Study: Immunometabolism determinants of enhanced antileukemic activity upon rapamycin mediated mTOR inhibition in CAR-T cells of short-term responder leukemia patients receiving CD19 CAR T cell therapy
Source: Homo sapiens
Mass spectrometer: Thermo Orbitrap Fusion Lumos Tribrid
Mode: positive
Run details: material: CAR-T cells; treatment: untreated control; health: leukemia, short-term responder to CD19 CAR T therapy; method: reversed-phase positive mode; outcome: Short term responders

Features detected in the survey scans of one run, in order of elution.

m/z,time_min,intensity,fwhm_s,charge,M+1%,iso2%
370.1920,16.02,4.5e5,3,-,-,-
659.2871,16.03,8.8e5,2,-,-,-
223.1695,16.03,8.2e5,38,-,-,-
371.1680,16.03,5.3e5,7,-,-,-
626.5712,16.03,5.2e5,4,-,-,-
490.3381,16.03,4.3e5,5,-,-,-
682.3629,16.04,1.4e6,3,-,-,-
400.2693,16.04,6.1e5,7,-,-,-
377.2360,16.04,5.1e5,5,-,-,-
473.2812,16.05,1.7e6,5,-,-,-
122.0713,16.05,1.5e6,5,-,-,-
433.3525,16.05,1.3e6,4,-,-,-
149.0822,16.05,1.1e6,5,-,-,-
338.3419,16.05,6.2e5,4,-,-,-
215.1277,16.06,8.2e5,40,-,-,-
213.1485,16.06,7.7e5,31,-,-,-
194.1539,16.06,6.3e5,31,-,-,-
384.3471,16.06,5.8e5,2,-,-,-
367.2483,16.06,5.3e5,4,-,-,-
451.4145,16.06,4.9e5,4,-,-,-
248.1701,16.06,4.7e5,6,-,-,-
438.3789,16.06,4.3e5,4,-,-,-
542.4780,16.07,7.2e5,36,-,-,-
740.5235,16.07,4.6e5,4,-,-,-
531.2777,16.07,4.2e5,6,-,-,-
126.1025,16.08,2.2e6,5,-,-,-
110.0712,16.08,1.9e6,5,-,-,-
128.1181,16.08,1.2e6,5,-,-,-
151.0978,16.08,1.2e6,5,-,-,-
463.4147,16.08,8.7e5,42,-,-,-
112.0869,16.09,1.6e6,5,-,-,-
237.1487,16.09,1.6e6,110,-,-,-
165.1135,16.09,1.2e6,9,-,-,-
610.1840,16.09,9.2e5,10,-,-,-
749.5297,16.09,6.3e5,14,-,-,-
313.2009,16.09,6.2e5,6,-,-,-
479.4098,16.09,6.0e5,9,-,-,-
363.2197,16.09,5.6e5,8,-,-,-
307.2633,16.09,4.8e5,5,-,-,-
334.1861,16.10,2.0e6,98,-,-,-
193.1223,16.10,1.7e6,164,-,-,-
121.0886,16.10,1.6e6,40,-,-,-
510.4880,16.10,8.9e5,21,-,-,-
416.2283,16.10,6.5e5,9,-,-,-
111.0440,16.10,6.3e5,8,-,-,-
181.0860,16.10,6.1e5,7,-,-,-
449.3991,16.10,5.1e5,5,-,-,-
537.4878,16.10,5.1e5,2,-,-,-
343.2112,16.10,4.9e5,17,-,-,-
372.2015,16.10,4.4e5,5,-,-,-
139.1117,16.11,1.8e6,84,-,-,-
421.3680,16.11,1.4e6,16,-,-,-
409.1838,16.11,1.1e6,8,-,-,-
458.2754,16.11,6.9e5,15,-,-,-
337.2738,16.11,6.0e5,20,-,-,-
151.1481,16.11,5.6e5,7,-,-,-
488.3220,16.11,5.5e5,16,-,-,-
432.2593,16.12,1.5e6,83,-,-,-
122.0912,16.12,8.8e5,9,-,-,-
514.4465,16.12,8.2e5,10,-,-,-
500.4314,16.12,5.1e5,4,-,-,-
552.3379,16.12,4.6e5,4,-,-,-
437.4354,16.13,1.3e6,8,-,-,-
258.1700,16.13,7.5e5,33,-,-,-
439.2707,16.13,6.9e5,16,-,-,-
488.2859,16.13,6.3e5,11,-,-,-
582.5458,16.13,5.4e5,5,-,-,-
272.1857,16.13,5.3e5,9,-,-,-
363.3257,16.13,4.5e5,7,-,-,-
416.3009,16.13,4.3e5,5,-,-,-
153.0910,16.14,2.1e6,163,-,-,-
290.1601,16.14,2.1e6,110,-,-,-
418.2438,16.14,1.5e6,62,-,-,-
152.1070,16.14,8.2e5,36,-,-,-
681.4845,16.14,7.9e5,14,-,-,-
327.2166,16.14,6.9e5,4,-,-,-
279.1586,16.14,6.7e5,17,-,-,-
221.1173,16.14,6.5e5,5,-,-,-
528.4982,16.14,5.5e5,4,-,-,-
223.1331,16.15,1.0e6,65,-,-,-
286.1650,16.15,8.3e5,70,-,-,-
982.6245,16.15,8.0e5,4,-,-,-
701.3125,16.15,7.2e5,3,-,-,-
243.1228,16.15,5.7e5,8,-,-,-
405.2668,16.15,5.3e5,9,-,-,-
582.5094,16.15,5.0e5,6,-,-,-
536.3068,16.15,5.0e5,3,-,-,-
339.2164,16.15,4.5e5,5,-,-,-
778.2309,16.15,4.3e5,10,-,-,-
440.4099,16.16,1.9e6,6,-,-,-
225.1123,16.16,9.7e5,78,-,-,-
478.2650,16.16,6.2e5,27,-,-,-
443.2633,16.16,5.8e5,13,-,-,-
256.2635,16.16,5.2e5,4,-,-,-
468.4411,16.17,1.8e6,6,-,-,-
405.3729,16.17,1.2e6,9,-,-,-
445.3656,16.17,9.5e5,12,-,-,-
733.5196,16.17,7.2e5,5,-,-,-
767.5402,16.17,6.9e5,7,-,-,-
287.1485,16.17,6.8e5,14,-,-,-
124.1030,16.17,5.5e5,15,-,-,-
409.3681,16.17,5.4e5,4,-,-,-
446.3113,16.17,5.3e5,5,-,-,-
374.2901,16.17,4.9e5,5,-,-,-
467.3011,16.17,4.9e5,5,-,-,-
151.1117,16.18,1.2e6,177,-,-,-
304.2122,16.18,1.2e6,44,-,-,-
359.3157,16.18,8.1e5,2,-,-,-
181.0860,16.18,6.8e5,9,-,-,-
437.2552,16.18,6.1e5,9,-,-,-
169.1223,16.18,5.8e5,15,-,-,-
197.1536,16.18,4.9e5,5,-,-,-
255.1591,16.19,1.4e6,96,-,-,-
249.1485,16.19,1.0e6,21,-,-,-
320.1705,16.19,8.9e5,103,-,-,-
289.1649,16.19,6.0e5,20,-,-,-
359.2059,16.19,5.6e5,4,-,-,-
689.4925,16.20,2.1e6,5,2,57,-
711.5055,16.20,1.5e6,5,2,55,-
122.1007,16.20,1.1e6,9,-,-,-
480.2805,16.20,7.7e5,16,-,-,-
362.2537,16.20,6.9e5,5,-,-,-
668.4818,16.20,6.6e5,4,-,-,-
569.2933,16.20,5.9e5,5,-,-,-
519.4405,16.20,5.4e5,4,-,-,-
347.2254,16.20,5.4e5,11,-,-,-
229.1437,16.20,4.9e5,5,-,-,-
339.2166,16.21,8.0e5,5,-,-,-
244.1545,16.21,7.8e5,36,-,-,-
276.1805,16.21,7.0e5,18,-,-,-
459.2575,16.21,6.8e5,5,-,-,-
851.2510,16.21,5.4e5,5,-,-,-
522.2913,16.21,5.2e5,5,-,-,-
194.1177,16.21,5.2e5,5,-,-,-
431.1888,16.21,5.0e5,3,-,-,-
113.9636,16.24,6.6e5,7,-,-,-
150.0913,16.25,1.9e6,111,-,-,-
122.0910,16.25,8.6e5,3,-,-,-
161.1325,16.25,6.2e5,13,-,-,-
430.2435,16.25,5.0e5,9,-,-,-
355.2111,16.26,7.3e5,25,-,-,-
399.2377,16.26,6.4e5,15,-,-,-
137.1324,16.26,5.3e5,8,-,-,-
411.2372,16.27,7.7e5,8,-,-,-
780.5517,16.27,7.5e5,17,-,-,-
101.0597,16.27,6.9e5,47,-,-,-
521.5288,16.27,4.7e5,8,-,-,-
403.2316,16.27,4.6e5,4,-,-,-
966.6294,16.28,1.4e6,5,1,67,-
425.1786,16.28,7.3e5,11,-,-,-
315.1803,16.28,7.2e5,58,-,-,-
409.2601,16.28,7.2e5,33,-,-,-
140.9957,16.28,6.2e5,4,-,-,-
372.2381,16.28,4.4e5,4,-,-,-
369.1520,16.29,1.3e6,9,-,-,-
371.1675,16.29,1.2e6,38,-,-,-
552.5353,16.29,8.4e5,9,-,-,-
456.2807,16.29,7.0e5,4,-,-,-
520.3116,16.29,6.3e5,7,-,-,-
393.2270,16.29,5.9e5,5,-,-,-
213.1485,16.29,5.7e5,4,-,-,-
161.0960,16.29,5.6e5,6,-,-,-
479.2631,16.29,5.0e5,8,-,-,-
535.4002,16.30,2.2e6,5,2,50,-
431.1887,16.30,9.5e5,4,-,-,-
279.1206,16.30,8.5e5,21,-,-,-
349.1990,16.30,7.6e5,7,-,-,-
248.1701,16.30,6.3e5,10,-,-,-
465.2096,16.30,5.4e5,7,-,-,-
167.0702,16.30,5.3e5,6,-,-,-
577.4443,16.31,7.7e5,13,-,-,-
415.2323,16.31,7.5e5,3,-,-,-
794.5685,16.31,5.8e5,4,-,-,-
810.5988,16.31,5.7e5,6,-,-,-
221.1537,16.31,5.2e5,6,-,-,-
388.2015,16.31,4.9e5,4,-,-,-
629.5490,16.31,4.8e5,5,-,-,-
327.2166,16.31,4.7e5,7,-,-,-
483.2941,16.31,4.5e5,3,-,-,-
565.4293,16.32,1.0e6,3,-,-,-
561.4489,16.32,6.7e5,5,-,-,-
615.3352,16.32,6.2e5,4,-,-,-
601.5170,16.33,6.3e5,6,-,-,-
778.2300,16.33,6.1e5,3,-,-,-
603.4962,16.33,5.2e5,4,-,-,-
739.6054,16.34,1.5e6,2,1,49,-
376.3419,16.34,1.3e6,2,-,-,-
766.5375,16.35,1.3e6,58,-,-,-
491.3732,16.35,9.2e5,5,-,-,-
547.2724,16.35,7.1e5,7,-,-,-
335.1466,16.35,6.5e5,8,-,-,-
541.2618,16.35,6.4e5,11,-,-,-
522.2913,16.35,6.2e5,5,-,-,-
519.4027,16.35,6.2e5,9,-,-,-
527.2829,16.35,5.9e5,12,-,-,-
547.4707,16.35,5.5e5,3,-,-,-
355.1367,16.35,5.2e5,6,-,-,-
545.2570,16.35,4.9e5,6,-,-,-
481.2410,16.36,1.3e6,40,-,-,-
308.0258,16.36,1.1e6,5,-,-,-
